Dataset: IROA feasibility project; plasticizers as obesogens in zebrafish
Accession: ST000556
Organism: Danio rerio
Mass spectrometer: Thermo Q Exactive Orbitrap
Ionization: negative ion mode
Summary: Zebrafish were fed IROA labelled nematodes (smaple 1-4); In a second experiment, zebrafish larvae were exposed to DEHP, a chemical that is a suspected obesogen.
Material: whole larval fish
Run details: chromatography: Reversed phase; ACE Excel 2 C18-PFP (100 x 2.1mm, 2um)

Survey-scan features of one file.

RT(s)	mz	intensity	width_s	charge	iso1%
768	91.030	2.2e4	3	-	-
768	91.022	5.7e4	3	-	-
768	349.055	4.1e4	2	1	26
768	297.047	3.2e4	3	1	26
768	359.085	3.1e4	3	1	33
769	183.139	2.3e4	3	-	-
770	112.989	6.2e4	3	-	-
771	112.998	5.4e4	4	-	-
771	299.222	2.6e4	3	1	27
771	335.051	6.5e4	2	1	16
771	196.025	2.9e4	189	-	-
771	92.928	2.0e4	33	-	-
772	309.175	1.4e5	3	1	16
775	249.149	7.3e4	3	1	17
775	96.960	3.0e4	20	-	-
776	524.280	6.3e4	2	1	30
776	312.172	2.5e4	12	-	-
777	249.113	9.9e4	2	1	15
777	92.007	8.2e4	9	-	-
777	263.166	9.6e4	3	1	18
778	383.241	1.4e5	3	1	21
778	351.230	3.7e4	2	1	18
778	451.230	2.7e4	3	1	22
778	285.206	5.3e4	3	1	19
779	112.989	5.6e4	3	-	-
780	112.998	5.6e4	4	-	-
780	353.200	7.6e4	3	1	18
781	92.007	7.3e4	4	-	-
781	327.253	2.0e4	3	1	24
781	243.196	3.7e4	3	1	24
783	85.004	1.3e5	4	-	-
783	612.330	8.1e4	3	1	37
783	311.170	1.0e5	12	-	-
783	92.007	7.5e4	1	-	-
784	397.225	4.4e4	3	-	-
785	92.007	7.3e4	2	-	-
786	269.212	4.1e4	3	1	17
787	269.131	7.4e4	51	-	-
787	233.155	3.7e4	3	1	14
787	421.227	3.4e4	3	1	22
787	313.239	3.4e4	3	1	20
787	441.253	2.2e4	2	1	27
788	112.979	2.0e4	3	-	-
789	361.163	7.6e4	3	1	20
789	85.004	1.2e5	4	-	-
789	92.007	7.9e4	3	-	-
790	271.228	3.2e4	7	-	-
791	224.093	1.4e5	3	1	13
791	85.004	1.2e5	2	-	-
791	266.104	2.6e4	3	-	-
792	92.007	7.9e4	3	-	-
792	112.989	5.7e4	9	-	-
792	371.245	1.9e4	3	1	26
792	223.134	2.3e4	3	-	-
793	92.007	7.6e4	1	-	-
794	311.170	1.0e5	5	1	20
795	345.169	1.2e5	2	1	18
795	413.157	3.9e4	2	1	24
795	93.008	3.4e4	11	-	-
795	367.150	2.5e4	2	1	19
795	96.960	2.8e4	89	-	-
796	359.224	5.6e4	2	1	26
796	239.069	4.9e4	3	1	15
797	313.239	4.9e4	3	1	20
797	92.007	7.9e4	6	-	-
799	271.228	4.1e4	3	1	22
799	85.004	1.2e5	17	-	-
800	112.979	2.0e4	6	-	-
801	92.007	7.6e4	5	-	-
801	112.998	6.1e4	4	-	-
801	90.999	2.4e4	2	-	-
801	91.030	2.5e4	25	-	-
801	140.986	7.5e4	333	-	-
803	112.989	6.2e4	5	-	-
803	271.228	3.1e4	3	1	25
803	552.273	2.4e4	2	1	29
805	325.185	1.1e5	13	1	23
805	359.224	3.9e4	2	1	27
806	325.238	3.5e4	3	1	19
806	91.030	2.1e4	2	-	-
806	93.008	3.0e4	3	-	-
807	299.223	2.2e4	3	1	23
808	93.008	3.5e4	9	-	-
809	91.030	2.4e4	2	-	-
810	271.228	2.9e4	3	1	24
811	112.998	5.5e4	8	-	-
811	293.179	1.3e5	4	1	16
811	112.989	5.8e4	2	-	-
812	91.030	2.1e4	3	-	-
813	345.133	9.7e4	3	1	20
813	90.998	2.3e4	34	-	-
813	121.030	2.3e4	21	-	-
814	91.030	2.3e4	2	-	-
814	224.141	2.6e4	3	-	-
814	221.154	2.6e4	2	1	17
814	383.280	2.3e4	3	1	28
816	464.849	3.0e4	3	-	-
816	474.881	3.0e4	2	1	16
816	466.847	2.9e4	2	1	8
816	428.873	2.7e4	2	1	7
816	318.904	2.3e4	3	-	-
816	91.029	2.2e4	1	-	-
817	92.007	7.4e4	5	-	-
817	229.009	2.7e4	2	-	-
818	93.007	3.5e4	3	-	-
818	269.212	3.4e4	3	1	20
818	271.228	2.9e4	3	1	17
818	317.212	2.7e4	3	1	27
819	259.036	7.1e4	3	1	15
819	112.989	5.9e4	9	-	-
819	92.007	7.4e4	11	-	-
820	112.979	2.1e4	3	-	-
821	91.030	2.2e4	1	-	-
821	208.098	2.1e4	3	-	-
821	390.240	4.0e4	3	1	23
822	256.098	2.0e4	2	1	24
822	313.239	2.0e4	3	1	25
823	83.036	2.3e4	102	-	-
824	91.030	2.1e4	3	-	-
824	419.303	2.1e4	3	1	25
825	325.185	1.1e5	6	1	20
825	91.030	2.2e4	3	-	-
825	85.004	9.6e4	21	-	-
827	271.228	3.7e4	3	1	18
827	222.077	2.4e4	3	-	-
828	112.989	5.4e4	5	-	-
828	91.030	2.2e4	4	-	-
829	337.205	4.6e4	3	1	19
830	92.007	7.3e4	3	-	-
833	419.303	2.1e4	2	1	27
833	91.030	2.6e4	5	-	-
833	93.008	3.6e4	16	-	-
833	112.979	2.1e4	5	-	-
834	423.074	5.4e4	3	1	36
834	112.998	4.7e4	3	-	-
834	433.103	2.9e4	3	1	38
834	166.040	6.7e4	3	1	12
834	167.037	5.6e4	3	-	-
834	211.046	4.5e4	3	1	13
834	387.098	2.8e4	2	-	-
834	243.196	2.1e4	3	1	11
835	297.244	1.2e5	3	1	21
835	313.239	2.6e4	3	-	-
835	92.007	7.3e4	3	-	-
836	339.199	5.0e4	15	-	-
836	319.228	2.8e4	2	1	23
836	381.232	3.8e4	3	1	22
836	92.007	6.9e4	3	-	-
836	233.155	3.8e4	3	-	-
837	112.989	5.4e4	5	-	-
838	104.954	7.7e4	131	-	-
838	271.228	3.4e4	3	1	20
839	257.131	7.6e4	3	1	16
839	91.030	2.2e4	3	-	-
839	92.007	7.4e4	6	-	-
840	93.008	3.5e4	22	-	-
840	307.194	2.9e4	3	-	-
841	291.159	3.5e4	4	1	20
842	91.030	2.6e4	3	-	-
842	269.213	2.5e4	3	1	21
843	343.228	2.6e4	3	1	26
844	112.979	1.9e4	6	-	-
844	85.004	8.5e4	71	-	-
844	207.139	2.2e4	3	-	-
845	112.989	4.8e4	2	-	-
846	91.030	2.2e4	6	-	-
847	92.007	6.9e4	3	-	-
848	247.171	4.3e4	3	1	17
849	92.007	7.1e4	5	-	-
849	120.996	5.3e4	3	-	-
850	361.205	8.3e4	3	1	20
850	269.213	2.9e4	3	1	15
850	91.030	2.3e4	14	-	-
852	271.228	7.1e4	3	1	18
854	92.025	1.0e5	4	-	-
854	265.127	2.6e4	3	1	11
856	239.059	6.0e4	27	-	-
856	112.989	5.3e4	3	-	-
856	92.025	1.1e5	9	-	-
857	351.221	2.4e4	3	1	21
857	339.199	3.0e4	7	-	-
858	235.170	1.5e5	3	1	19
859	269.212	3.0e4	3	1	24
861	299.259	1.1e5	3	1	21
862	92.928	2.3e4	79	-	-
862	291.159	2.3e4	4	-	-
862	92.007	7.2e4	16	-	-
867	112.998	4.7e4	2	-	-
868	367.247	4.0e4	3	1	23
868	321.209	2.5e4	3	1	22
869	92.025	1.1e5	17	-	-
870	286.943	4.3e4	3	1	13
870	102.949	2.3e4	257	-	-
871	90.999	2.0e4	4	-	-
872	269.212	2.9e4	3	-	-
872	146.923	2.1e4	93	-	-
872	112.979	2.2e4	6	-	-
874	249.186	3.8e4	3	1	20
874	258.916	2.5e4	280	-	-
874	91.030	2.5e4	10	-	-
